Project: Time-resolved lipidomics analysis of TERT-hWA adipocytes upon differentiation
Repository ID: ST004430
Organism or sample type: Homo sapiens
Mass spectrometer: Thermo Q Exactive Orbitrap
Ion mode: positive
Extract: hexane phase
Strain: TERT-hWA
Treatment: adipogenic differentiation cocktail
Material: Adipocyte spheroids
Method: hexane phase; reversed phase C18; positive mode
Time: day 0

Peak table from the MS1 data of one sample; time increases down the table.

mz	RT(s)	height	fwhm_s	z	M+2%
388.343	14	1.1e4	21	-	-
484.761	14	1.1e4	19	-	-
434.795	19	1.2e4	27	-	-
335.852	19	1.1e4	13	-	-
438.794	25	1.1e4	27	-	-
271.170	27	1.1e4	16	-	-
601.473	30	1.3e4	13	-	-
714.777	33	1.2e4	13	-	-
251.001	33	1.1e4	11	-	-
356.280	33	1.1e4	27	-	-
421.318	33	9.8e3	13	-	-
332.916	35	1.2e4	24	-	-
388.270	38	1.2e4	19	-	-
329.325	38	1.1e4	13	-	-
303.232	38	1.1e4	21	-	-
342.869	43	1.0e5	19	-	-
410.857	43	9.5e4	19	-	-
556.861	46	2.1e5	13	-	-
634.877	46	1.8e5	19	-	-
702.864	46	1.7e5	13	-	-
624.848	46	1.6e5	13	-	-
692.835	46	1.6e5	13	-	-
457.278	46	1.4e5	11	-	-
281.175	46	1.2e5	53	-	-
490.870	46	9.9e4	11	-	-
614.819	46	8.5e4	8	-	-
379.249	46	7.7e4	21	-	-
372.240	49	1.9e5	11	-	-
310.203	49	1.5e5	16	-	-
286.165	49	1.1e5	16	-	-
425.215	49	6.8e4	19	-	-
271.116	49	6.7e4	16	-	-
309.132	49	6.1e4	10	-	-
374.218	49	5.0e4	24	-	-
260.186	51	2.3e5	10	-	-
309.202	51	2.3e5	13	-	-
282.155	51	2.0e5	10	-	-
296.207	51	2.0e5	8	-	-
252.181	51	1.9e5	13	-	-
316.212	51	1.8e5	16	-	-
288.181	51	1.7e5	16	-	-
460.312	51	1.6e5	11	-	-
318.228	51	1.6e5	24	-	-
262.165	51	1.5e5	16	-	-
265.141	51	1.5e5	10	-	-
304.212	51	1.4e5	21	-	-
257.136	51	1.4e5	13	-	-
278.197	51	1.3e5	8	-	-
274.202	51	1.3e5	19	-	-
300.278	51	1.3e5	16	-	-
290.196	51	1.2e5	19	-	-
253.143	51	1.2e5	13	-	-
312.218	51	1.2e5	8	-	-
260.150	51	8.9e4	29	-	-
266.197	51	8.9e4	16	-	-
276.181	51	8.7e4	19	-	-
336.238	51	8.6e4	13	-	-
276.217	51	7.3e4	19	-	-
376.234	51	6.9e4	24	-	-
402.250	51	6.6e4	32	-	-
311.147	51	6.3e4	27	-	-
274.165	51	6.3e4	37	-	-
446.277	51	5.1e4	16	-	-
313.163	51	4.5e4	27	-	-
300.142	54	2.3e5	13	-	-
293.196	54	2.1e5	16	-	-
294.155	54	2.1e5	16	-	-
327.179	54	1.9e5	10	-	-
310.223	54	1.9e5	10	-	-
278.160	54	1.7e5	10	-	-
302.159	54	1.7e5	8	-	-
322.224	54	1.6e5	16	-	-
356.910	54	1.5e5	16	-	-
350.254	54	1.3e5	11	-	-
293.173	54	1.2e5	19	-	-
297.169	54	9.6e4	24	-	-
295.227	54	8.8e4	24	-	-
320.244	54	8.6e4	21	-	-
294.192	54	6.1e4	13	-	-
306.192	54	5.5e4	35	-	-
251.162	57	2.0e5	13	-	-
330.192	57	1.6e5	16	-	-
272.222	57	1.4e5	19	-	-
360.275	57	1.1e5	11	-	-
326.233	57	4.8e4	43	-	-
299.183	59	2.3e5	8	-	-
298.238	59	1.6e5	11	-	-
277.178	59	1.4e5	11	-	-
332.243	59	1.3e5	24	-	-
316.249	59	1.2e5	40	-	-
340.212	59	1.1e5	21	-	-
294.228	59	1.1e5	13	-	-
321.204	59	8.8e4	13	-	-
284.222	59	8.0e4	13	-	-
286.238	59	7.8e4	29	-	-
258.207	59	7.4e4	32	-	-
361.235	59	7.2e4	16	-	-
270.207	59	6.8e4	27	-	-
337.235	59	6.0e4	13	-	-
335.220	59	5.8e4	16	-	-
